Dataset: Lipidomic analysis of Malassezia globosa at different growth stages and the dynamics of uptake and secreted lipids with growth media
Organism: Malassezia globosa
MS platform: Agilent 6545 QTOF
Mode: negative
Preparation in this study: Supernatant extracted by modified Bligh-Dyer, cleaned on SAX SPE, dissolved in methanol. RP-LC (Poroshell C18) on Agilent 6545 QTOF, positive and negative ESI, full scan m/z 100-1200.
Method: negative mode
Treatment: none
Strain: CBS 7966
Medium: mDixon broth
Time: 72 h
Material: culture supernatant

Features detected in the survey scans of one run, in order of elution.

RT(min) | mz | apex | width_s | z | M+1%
24.23 | 529.318 | 9.3e2 | 6 | - | -
24.23 | 1823.428 | 1.3e3 | 16 | 1 | 133
24.23 | 1679.390 | 1.2e3 | 12 | - | -
24.24 | 167.038 | 9.8e2 | 5 | - | -
24.25 | 447.315 | 2.5e3 | 12 | - | -
24.25 | 415.322 | 2.4e3 | 2 | - | -
24.25 | 415.307 | 2.2e3 | 2 | - | -
24.25 | 460.334 | 1.7e3 | 2 | - | -
24.25 | 241.057 | 1.3e3 | 8 | - | -
24.25 | 557.362 | 1.0e3 | 4 | - | -
24.25 | 202.002 | 1.0e3 | 8 | - | -
24.25 | 297.245 | 9.3e2 | 9 | - | -
24.26 | 149.009 | 2.2e3 | 5 | - | -
24.26 | 444.322 | 1.7e3 | 19 | - | -
24.26 | 431.301 | 1.2e3 | 11 | - | -
24.26 | 430.306 | 1.1e3 | 10 | - | -
24.27 | 186.956 | 1.1e3 | 12 | - | -
24.27 | 166.041 | 1.7e3 | 7 | - | -
24.27 | 136.892 | 1.2e3 | 16 | - | -
24.27 | 142.925 | 9.6e2 | 6 | - | -
24.28 | 528.451 | 1.3e3 | 2 | - | -
24.29 | 399.294 | 1.5e3 | 17 | - | -
24.29 | 1974.470 | 1.1e3 | 3 | - | -
24.29 | 513.327 | 1.1e3 | 5 | - | -
24.30 | 953.663 | 1.1e3 | 10 | - | -
24.30 | 755.534 | 1.0e3 | 20 | - | -
24.30 | 543.316 | 9.3e2 | 8 | - | -
24.31 | 461.329 | 2.5e3 | 12 | - | -
24.31 | 412.312 | 1.8e3 | 9 | - | -
24.31 | 503.314 | 1.3e3 | 1 | - | -
24.32 | 504.301 | 1.1e3 | 9 | - | -
24.32 | 134.865 | 1.8e3 | 2 | - | -
24.32 | 756.627 | 1.1e3 | 9 | - | -
24.32 | 473.363 | 1.1e3 | 10 | - | -
24.32 | 443.319 | 1.0e3 | 15 | - | -
24.32 | 543.444 | 9.8e2 | 4 | 1 | 51
24.33 | 418.326 | 2.2e3 | 14 | - | -
24.33 | 502.365 | 1.6e3 | 12 | - | -
24.33 | 172.831 | 1.1e3 | 2 | - | -
24.33 | 399.312 | 1.7e3 | 13 | - | -
24.33 | 462.313 | 1.3e3 | 5 | - | -
24.33 | 531.318 | 1.3e3 | 10 | - | -
24.33 | 501.307 | 1.2e3 | 7 | - | -
24.34 | 500.365 | 2.2e3 | 13 | - | -
24.34 | 428.308 | 1.4e3 | 6 | - | -
24.34 | 769.622 | 1.2e3 | 9 | 1 | 76
24.34 | 472.384 | 9.7e2 | 18 | - | -
24.35 | 1053.888 | 1.8e3 | 4 | 1 | 70
24.35 | 559.314 | 1.2e3 | 10 | - | -
24.35 | 474.316 | 2.5e3 | 12 | 1 | 43
24.35 | 116.928 | 2.3e3 | 2 | - | -
24.35 | 462.332 | 9.9e2 | 5 | - | -
24.36 | 429.304 | 2.5e3 | 10 | - | -
24.36 | 1964.427 | 1.2e3 | 1 | 1 | 82
24.36 | 544.318 | 1.1e3 | 3 | - | -
24.37 | 503.306 | 1.0e3 | 3 | - | -
24.37 | 755.626 | 2.0e3 | 9 | - | -
24.37 | 530.320 | 1.1e3 | 10 | - | -
24.38 | 431.301 | 1.1e3 | 18 | - | -
24.38 | 503.323 | 1.0e3 | 6 | - | -
24.39 | 186.007 | 1.9e3 | 6 | - | -
24.39 | 104.001 | 1.5e3 | 5 | - | -
24.39 | 189.022 | 1.1e3 | 2 | - | -
24.39 | 383.318 | 1.1e3 | 15 | - | -
24.40 | 201.056 | 2.0e3 | 4 | - | -
24.40 | 1903.446 | 1.0e3 | 24 | - | -
24.40 | 755.568 | 9.5e2 | 4 | - | -
24.40 | 303.055 | 2.0e3 | 3 | - | -
24.40 | 102.005 | 1.3e3 | 3 | - | -
24.40 | 290.074 | 1.1e3 | 3 | - | -
24.40 | 146.992 | 1.1e3 | 5 | - | -
24.40 | 357.015 | 9.7e2 | 15 | - | -
24.41 | 156.014 | 1.4e3 | 7 | - | -
24.41 | 404.103 | 1.3e3 | 5 | - | -
24.41 | 202.002 | 1.3e3 | 5 | - | -
24.41 | 390.105 | 1.3e3 | 3 | - | -
24.41 | 175.057 | 1.2e3 | 2 | - | -
24.41 | 104.021 | 2.0e3 | 4 | - | -
24.41 | 190.004 | 1.8e3 | 4 | - | -
24.41 | 288.113 | 1.3e3 | 2 | - | -
24.41 | 129.054 | 1.2e3 | 4 | - | -
24.41 | 317.107 | 1.0e3 | 6 | - | -
24.42 | 305.104 | 2.1e3 | 4 | - | -
24.42 | 220.053 | 2.0e3 | 3 | - | -
24.42 | 292.056 | 1.6e3 | 4 | - | -
24.42 | 272.984 | 1.5e3 | 13 | - | -
24.42 | 248.961 | 1.4e3 | 7 | - | -
24.42 | 374.111 | 1.1e3 | 4 | - | -
24.42 | 405.099 | 1.1e3 | 4 | - | -
24.42 | 219.028 | 9.5e2 | 3 | - | -
24.43 | 276.058 | 2.0e3 | 3 | - | -
24.43 | 607.461 | 2.0e3 | 8 | - | -
24.43 | 304.108 | 1.3e3 | 5 | - | -
24.43 | 375.108 | 1.1e3 | 3 | - | -
24.43 | 277.055 | 2.3e3 | 6 | - | -
24.43 | 172.065 | 1.3e3 | 4 | - | -
24.43 | 274.059 | 1.3e3 | 7 | - | -
24.43 | 299.260 | 1.1e3 | 9 | - | -
24.44 | 200.059 | 1.6e3 | 5 | - | -
24.44 | 289.109 | 1.5e3 | 4 | - | -
24.44 | 161.044 | 9.3e2 | 6 | - | -
24.44 | 713.623 | 1.8e3 | 12 | - | -
24.45 | 117.000 | 1.5e3 | 5 | - | -
24.45 | 1604.373 | 1.4e3 | 32 | - | -
24.45 | 1454.336 | 1.2e3 | 14 | - | -
24.46 | 530.469 | 1.3e3 | 7 | - | -
24.46 | 116.920 | 1.2e3 | 4 | - | -
24.46 | 685.590 | 1.0e3 | 5 | - | -
24.47 | 294.182 | 1.2e3 | 6 | - | -
24.47 | 263.058 | 1.2e3 | 8 | - | -
24.47 | 1749.411 | 1.1e3 | 24 | 1 | 133
24.48 | 1605.372 | 1.2e3 | 13 | - | -
24.48 | 167.038 | 1.0e3 | 8 | - | -
24.48 | 527.450 | 2.1e3 | 8 | - | -
24.48 | 764.602 | 2.1e3 | 17 | - | -
24.48 | 223.044 | 1.1e3 | 9 | - | -
24.48 | 714.626 | 1.0e3 | 12 | - | -
24.49 | 472.316 | 2.2e3 | 9 | - | -
24.49 | 1828.428 | 1.1e3 | 21 | - | -
24.49 | 1601.374 | 1.0e3 | 24 | - | -
24.49 | 1753.409 | 1.5e3 | 32 | - | -
24.49 | 460.334 | 1.3e3 | 5 | - | -
24.49 | 685.546 | 1.0e3 | 9 | - | -
24.50 | 500.366 | 1.8e3 | 8 | - | -
24.50 | 415.308 | 2.5e3 | 4 | - | -
24.50 | 1677.392 | 1.6e3 | 33 | - | -
24.51 | 337.207 | 2.2e3 | 39 | - | -
24.51 | 373.065 | 1.5e3 | 5 | - | -
24.51 | 755.625 | 1.2e3 | 6 | - | -
24.51 | 419.321 | 9.4e2 | 9 | - | -
24.51 | 489.316 | 2.2e3 | 6 | - | -
24.51 | 515.322 | 2.0e3 | 7 | - | -
24.51 | 462.313 | 1.1e3 | 7 | - | -
24.51 | 530.321 | 1.0e3 | 8 | - | -
24.51 | 1829.427 | 9.5e2 | 21 | 1 | 62
24.52 | 415.321 | 2.3e3 | 18 | - | -
24.52 | 1752.411 | 1.6e3 | 35 | - | -
24.52 | 559.314 | 1.1e3 | 5 | - | -
24.52 | 531.319 | 1.1e3 | 5 | - | -
24.53 | 461.329 | 2.4e3 | 6 | 1 | 36
24.53 | 457.320 | 2.1e3 | 2 | - | -
24.53 | 1754.407 | 1.2e3 | 14 | - | -
24.53 | 443.320 | 1.1e3 | 6 | - | -
24.53 | 248.959 | 9.8e2 | 2 | - | -
24.53 | 414.310 | 1.8e3 | 9 | - | -
24.53 | 503.321 | 1.3e3 | 7 | - | -
24.53 | 488.367 | 1.1e3 | 3 | - | -
24.53 | 517.320 | 1.1e3 | 3 | - | -
24.53 | 1529.354 | 1.1e3 | 25 | - | -
24.53 | 430.305 | 9.3e2 | 7 | - | -
24.54 | 955.665 | 9.5e2 | 14 | - | -
24.54 | 701.585 | 9.4e2 | 14 | - | -
24.54 | 510.320 | 1.5e3 | 9 | 1 | 43
24.54 | 516.323 | 1.1e3 | 10 | - | -
24.54 | 207.009 | 1.0e3 | 3 | - | -
24.55 | 128.999 | 2.0e3 | 11 | - | -
24.55 | 501.308 | 9.4e2 | 6 | - | -
24.55 | 200.060 | 1.6e3 | 5 | - | -
24.56 | 203.000 | 1.7e3 | 6 | - | -
24.56 | 275.057 | 1.6e3 | 7 | - | -
24.56 | 177.001 | 1.4e3 | 2 | - | -
24.56 | 404.102 | 1.4e3 | 4 | - | -
24.56 | 375.109 | 1.4e3 | 4 | - | -
24.56 | 357.987 | 9.4e2 | 6 | - | -
24.57 | 458.304 | 1.6e3 | 2 | - | -
24.57 | 304.107 | 1.6e3 | 3 | - | -
24.57 | 403.105 | 1.1e3 | 7 | - | -
24.57 | 308.041 | 1.0e3 | 11 | - | -
24.58 | 114.005 | 2.3e3 | 3 | - | -
24.58 | 276.058 | 2.1e3 | 5 | - | -
24.58 | 305.104 | 2.0e3 | 3 | - | -
24.58 | 173.061 | 1.8e3 | 7 | - | -
24.58 | 112.007 | 1.6e3 | 4 | - | -
24.58 | 317.106 | 1.5e3 | 3 | - | -
24.58 | 289.109 | 1.3e3 | 4 | - | -
24.58 | 405.100 | 1.2e3 | 4 | - | -
24.58 | 161.006 | 1.0e3 | 4 | - | -
24.58 | 288.113 | 1.8e3 | 3 | - | -
24.58 | 190.004 | 1.7e3 | 3 | - | -
24.58 | 236.106 | 9.7e2 | 10 | - | -
24.59 | 303.055 | 1.7e3 | 4 | - | -
24.59 | 216.054 | 1.7e3 | 4 | - | -
24.59 | 390.106 | 1.4e3 | 3 | - | -
24.59 | 132.995 | 1.3e3 | 3 | - | -
24.59 | 391.101 | 1.0e3 | 2 | - | -
24.60 | 731.624 | 9.2e2 | 22 | - | -
24.60 | 381.233 | 1.3e3 | 18 | - | -
24.60 | 953.663 | 1.1e3 | 12 | 1 | 80
24.61 | 315.077 | 1.6e3 | 3 | - | -
24.61 | 271.988 | 9.8e2 | 9 | - | -
24.61 | 372.068 | 2.5e3 | 4 | - | -
24.61 | 454.292 | 1.7e3 | 23 | - | -
24.61 | 551.254 | 1.1e3 | 13 | - | -
24.63 | 128.001 | 1.9e3 | 9 | - | -
24.63 | 462.312 | 1.1e3 | 3 | - | -
24.64 | 487.366 | 2.1e3 | 3 | 1 | 29
24.64 | 1530.354 | 9.9e2 | 6 | - | -
24.64 | 154.974 | 9.4e2 | 5 | - | -
24.64 | 461.311 | 2.2e3 | 5 | - | -
24.64 | 500.368 | 1.2e3 | 2 | - | -
